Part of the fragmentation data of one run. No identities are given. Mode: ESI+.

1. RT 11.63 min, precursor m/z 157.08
115.9643 100
157.0835 39
126.9554 32
133.9500 21
133.9756 16
144.9658 9
113.9638 8
151.9602 8
105.9552 7
139.1115 4
123.9657 3
131.9742 2

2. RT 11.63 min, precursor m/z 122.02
122.0192 100
116.9662 80
104.0088 4
103.9557 3

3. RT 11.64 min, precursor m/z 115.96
113.9636 100
111.9683 75
110.9586 55

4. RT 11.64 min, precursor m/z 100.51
100.0760 100
100.9571 4
100.1125 2

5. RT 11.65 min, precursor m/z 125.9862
102.9705 100
102.9484 15
120.9807 11

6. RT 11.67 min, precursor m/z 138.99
115.9703 100
116.9721 25
113.9639 24
121.0285 18
131.9741 4
121.0397 4
121.1012 3

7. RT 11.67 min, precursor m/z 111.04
111.0806 100
111.0446 35
111.0918 32
111.0554 28

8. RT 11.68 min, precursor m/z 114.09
114.0915 100
108.9587 4

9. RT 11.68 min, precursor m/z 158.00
125.0025 100
106.9922 85
111.9684 10
158.0032 4
102.0913 4
139.9818 3
116.9664 2

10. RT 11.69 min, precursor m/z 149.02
149.0232 100
130.9664 63
107.9507 34
105.0337 33
125.9610 19
121.0286 16
115.9699 4
131.0491 3
121.9661 3
138.9859 2
113.9639 2
111.0444 2

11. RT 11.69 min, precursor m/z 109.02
107.0855 100

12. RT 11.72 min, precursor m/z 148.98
148.9769 100
130.9664 78
107.9507 43
105.0337 39
125.9610 30
121.0285 18
115.9700 7
131.0489 4
138.9859 3
121.9662 3
112.9560 2
113.9638 2

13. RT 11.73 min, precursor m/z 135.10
107.0858 100
107.0495 50
116.9664 15

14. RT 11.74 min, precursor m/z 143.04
120.0237 100
114.9655 17
102.0133 14
113.9639 8
117.9663 8
116.9661 7
125.0961 5
132.9767 5
101.0713 4
119.9617 3
140.9824 3
118.9629 3
101.9505 2
107.0857 2

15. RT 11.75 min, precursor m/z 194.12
170.9729 100
194.1174 63
141.9702 57
142.9780 29
135.0441 21
156.9573 10
188.9243 9
118.9546 8
147.9566 6
152.9620 6
113.9639 4
116.9662 4
170.9137 4

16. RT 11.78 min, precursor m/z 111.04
111.0806 100
111.0442 60
111.0557 8

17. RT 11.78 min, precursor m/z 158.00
125.0026 100
106.9922 81
111.9685 12
158.0027 5
129.9785 3
102.0917 3
139.9819 3

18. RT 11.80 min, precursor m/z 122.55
116.9663 100
117.9663 38
100.0246 3
105.0337 2

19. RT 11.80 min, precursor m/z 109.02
109.1014 100
109.0649 39
109.0763 13

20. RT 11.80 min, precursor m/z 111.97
111.9684 100
106.9633 9

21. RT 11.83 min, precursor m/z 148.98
148.9768 100
130.9663 82
105.0337 47
107.9506 41
125.9610 26
121.0285 24
115.9701 5
131.0493 5
121.0393 3
138.9859 3
113.9639 2

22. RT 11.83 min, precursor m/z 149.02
149.0232 100
130.9663 57
105.0337 37
107.9506 31
125.9610 18
121.0284 16
115.9699 6
131.0490 4
138.9858 3
121.1014 2
113.9633 1

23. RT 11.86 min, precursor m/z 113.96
113.9638 100
108.9586 4

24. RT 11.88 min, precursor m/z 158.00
125.0026 100
106.9922 84
111.9686 16
158.0038 5
102.0916 4
139.9821 3
129.9791 3
139.9631 3

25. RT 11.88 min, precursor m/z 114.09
114.0915 100
108.9585 5

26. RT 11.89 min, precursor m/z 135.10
107.0859 100
107.0495 45
116.9666 6

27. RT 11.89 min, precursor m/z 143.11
120.0237 100
114.9660 22
102.0133 13
113.9640 13
117.9662 10
116.9664 9
132.9767 7
125.0962 5
143.1066 5
118.9632 4
140.9821 4

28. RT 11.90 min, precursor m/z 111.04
111.0806 100
111.0444 65
111.0920 15
111.0562 8

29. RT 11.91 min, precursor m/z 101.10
101.0598 100
101.0792 86
100.9885 6

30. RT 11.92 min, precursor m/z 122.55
116.9663 100
117.9662 40
105.0338 5

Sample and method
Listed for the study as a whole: Homo sapiens, Felis catus
Acquired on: qExactive
Study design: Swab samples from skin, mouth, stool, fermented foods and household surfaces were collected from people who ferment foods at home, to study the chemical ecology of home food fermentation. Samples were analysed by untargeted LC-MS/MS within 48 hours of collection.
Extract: 70% methanol swab extract
Method: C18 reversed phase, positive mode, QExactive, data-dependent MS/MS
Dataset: Fermentation Festival Samples GNPS
